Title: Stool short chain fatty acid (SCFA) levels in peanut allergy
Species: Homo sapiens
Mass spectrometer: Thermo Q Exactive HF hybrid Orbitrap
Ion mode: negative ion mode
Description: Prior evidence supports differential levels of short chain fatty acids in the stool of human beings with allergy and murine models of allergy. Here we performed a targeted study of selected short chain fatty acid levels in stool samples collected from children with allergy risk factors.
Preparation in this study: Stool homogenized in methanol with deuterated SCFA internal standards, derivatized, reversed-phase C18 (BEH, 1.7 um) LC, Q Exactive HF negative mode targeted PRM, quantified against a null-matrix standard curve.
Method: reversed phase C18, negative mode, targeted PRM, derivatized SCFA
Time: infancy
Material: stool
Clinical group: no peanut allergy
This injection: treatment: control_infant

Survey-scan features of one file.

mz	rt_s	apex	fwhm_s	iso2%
207.8777	325	1.1e4	13	-
223.0473	325	7.3e3	3	-
263.1042	325	6.6e3	23	-
218.9343	325	5.5e3	4	-
179.0346	325	5.3e3	3	-
187.0608	325	8.7e3	4	-
237.9077	325	6.9e3	39	-
173.9441	326	7.8e3	70	-
253.8271	326	5.3e3	6	-
202.9288	326	7.5e3	4	-
263.0790	326	6.1e3	3	-
231.8539	326	5.5e3	19	-
302.9915	326	5.3e3	6	-
256.9555	326	5.0e3	9	-
179.9023	326	6.1e3	11	-
392.8472	326	5.7e3	12	-
197.0757	326	5.5e3	5	-
256.8223	326	5.1e3	5	-
283.9298	327	6.0e3	2	-
259.9342	327	9.4e3	96	-
249.9424	327	5.2e3	3	-
216.8719	327	5.0e3	13	-
207.0121	328	1.3e4	4	-
167.0205	328	5.5e3	5	-
269.0060	328	5.5e3	6	-
191.9307	328	5.3e3	2	-
212.9108	328	5.2e3	7	-
322.0356	328	6.1e3	1	-
227.9129	328	5.7e3	19	-
225.0648	328	1.2e4	4	-
342.0041	328	8.1e3	3	-
200.8806	328	5.3e3	2	-
210.9834	328	5.1e3	6	-
322.9567	329	1.8e4	3	-
368.9907	329	9.9e3	3	-
181.0098	329	5.1e3	4	-
301.0063	329	7.4e3	2	-
288.0673	329	6.0e3	2	-
353.8574	329	5.6e3	16	-
338.0614	329	5.5e3	2	-
160.9150	329	5.4e3	6	-
336.8914	329	7.2e3	3	-
372.9036	329	5.6e3	5	-
349.0136	329	5.2e3	10	-
216.9189	329	5.1e3	3	-
236.7590	330	6.7e3	4	-
235.8618	330	2.3e4	14	-
308.9985	330	1.1e4	2	-
187.0972	330	9.5e3	17	-
291.0080	330	8.5e3	10	-
174.9982	330	7.9e3	4	-
165.0551	330	7.7e3	12	-
276.9921	330	7.6e3	3	-
184.0247	330	7.4e3	3	-
254.9901	330	7.0e3	18	-
207.0086	330	6.3e3	3	-
150.9337	330	5.8e3	13	-
203.0136	330	5.1e3	3	-
243.9266	330	6.6e3	10	-
442.8951	331	6.3e3	5	-
369.9064	331	5.9e3	4	-
263.8560	331	5.5e3	11	-
195.0636	331	1.0e4	3	-
252.9968	331	6.8e3	9	-
217.8839	331	6.2e3	19	-
285.9273	331	5.1e3	5	-
329.9379	331	5.4e3	2	-
178.0254	331	5.7e3	5	-
294.0351	331	5.1e3	5	-
218.0152	332	1.9e4	8	-
304.9070	332	9.5e3	8	-
223.8481	332	6.1e3	2	-
280.9279	332	6.5e3	7	-
202.9182	332	6.1e3	17	-
197.0429	332	6.0e3	18	-
246.9367	332	6.1e3	13	-
369.8618	332	5.4e3	3	-
207.0085	332	5.0e3	1	-
248.0292	333	1.5e4	8	-
181.0381	333	1.2e4	9	-
492.1207	333	8.2e3	3	-
182.8963	333	7.4e3	11	-
318.8755	333	6.5e3	7	-
296.8909	333	5.9e3	10	-
359.8719	333	7.1e3	17	-
154.0139	333	5.6e3	10	-
392.8473	333	5.4e3	6	-
255.9516	333	5.3e3	3	-
277.9365	333	5.2e3	4	-
200.9331	333	5.1e3	2	-
248.9190	334	6.2e3	2	-
212.9108	334	5.5e3	2	-
184.9180	334	7.8e3	8	-
211.9925	334	6.4e3	7	-
278.9304	334	2.3e4	10	-
334.9748	334	9.4e3	4	-
279.1104	334	1.1e4	3	-
306.0715	334	9.2e3	5	-
160.9822	334	6.0e3	10	-
240.9031	334	5.2e3	6	-
276.0576	334	5.1e3	2	-
377.8447	335	6.0e3	12	-
341.9063	335	5.9e3	3	-
163.8463	335	5.6e3	12	-
235.9900	335	2.2e4	9	-
301.0796	335	1.6e4	4	-
266.9244	335	5.9e3	20	-
336.9726	335	5.4e3	3	-
274.0607	335	1.7e4	4	-
235.8639	335	1.1e4	2	-
207.8794	335	5.4e3	2	-
191.9312	335	5.2e3	2	-
452.9239	335	1.3e4	40	-
171.0270	336	5.5e3	6	-
172.8316	336	5.0e3	5	-
159.8862	336	6.8e3	8	-
174.9984	336	6.4e3	2	-
252.9964	336	6.2e3	5	-
167.0205	336	6.1e3	9	-
166.9263	336	8.4e3	12	-
209.0665	336	6.2e3	9	-
370.8872	337	6.2e3	7	-
287.0891	337	6.8e3	28	-
256.9555	337	5.1e3	6	-
211.9182	337	7.0e3	14	-
375.1430	337	6.6e3	2	-
253.1760	338	6.4e3	2	-
169.0501	338	6.1e3	13	-
168.9805	338	5.9e3	8	-
269.0060	338	6.0e3	3	-
255.8580	338	5.8e3	33	-
222.9063	338	5.6e3	20	-
252.9969	339	6.4e3	3	-
346.1164	339	1.1e4	3	-
317.0072	339	8.8e3	29	-
227.9984	339	5.6e3	2	-
273.9237	340	7.0e3	4	-
327.8600	340	5.7e3	2	-
285.9274	340	5.4e3	3	-
202.9288	340	5.1e3	4	-
214.0486	340	5.8e3	15	-
273.0636	340	2.2e4	3	-
197.1237	340	1.7e4	2	-
174.9140	340	9.5e3	8	-
152.9777	340	8.7e3	16	-
222.9111	340	7.8e3	12	-
333.9387	340	6.6e3	18	-
161.9023	340	5.3e3	2	-
308.9168	341	8.8e3	21	-
184.8969	341	7.8e3	12	-
191.9316	341	5.4e3	3	-
172.0278	341	5.8e3	3	-
333.9302	341	6.5e3	4	-
329.9377	341	5.8e3	3	-
323.9013	342	6.4e3	20	-
228.9087	342	2.1e4	10	-
236.7592	342	1.2e4	4	-
207.0085	342	6.5e3	8	-
289.0123	342	5.7e3	8	-
272.9811	342	8.0e3	1	-
232.9880	343	1.7e4	2	-
269.0060	343	1.1e4	2	-
273.0174	343	1.1e4	10	-
228.9031	343	8.7e3	5	-
273.0927	343	1.0e4	2	-
410.9899	343	9.5e3	3	-
234.9843	343	8.5e3	2	-
288.9729	344	1.8e4	4	-
187.0383	344	1.3e4	2	-
175.9682	344	9.8e3	4	-
199.0068	344	2.2e4	73	-
305.9941	344	1.8e4	6	-
333.9673	344	1.5e4	2	-
196.3431	344	1.4e4	4	-
234.0434	344	1.4e4	2	-
197.8120	344	1.2e4	6	-
297.0013	344	1.1e4	4	-
267.0103	344	1.1e4	21	-
236.0469	344	1.8e4	4	-
206.9885	344	1.4e4	4	-
207.9842	344	1.2e4	20	-
224.9215	344	1.8e4	2	-
288.9370	344	1.4e4	3	-
265.9512	344	1.3e4	6	-
193.0493	345	1.9e4	6	-
328.9515	345	1.8e4	7	-
300.9971	345	2.0e4	5	-
200.1661	345	2.0e4	3	-
449.0488	345	1.9e4	5	-
236.9994	345	1.8e4	5	-
174.9968	345	1.4e4	7	-
399.9575	345	1.2e4	1	-
203.3274	345	2.3e4	4	-
166.9073	345	1.9e4	15	-
277.0947	345	1.4e4	3	-
296.9682	345	1.2e4	8	-
206.5670	345	1.2e4	2	-
426.1027	345	2.4e4	3	-
231.0311	345	2.0e4	5	-
273.0927	345	1.4e4	3	-
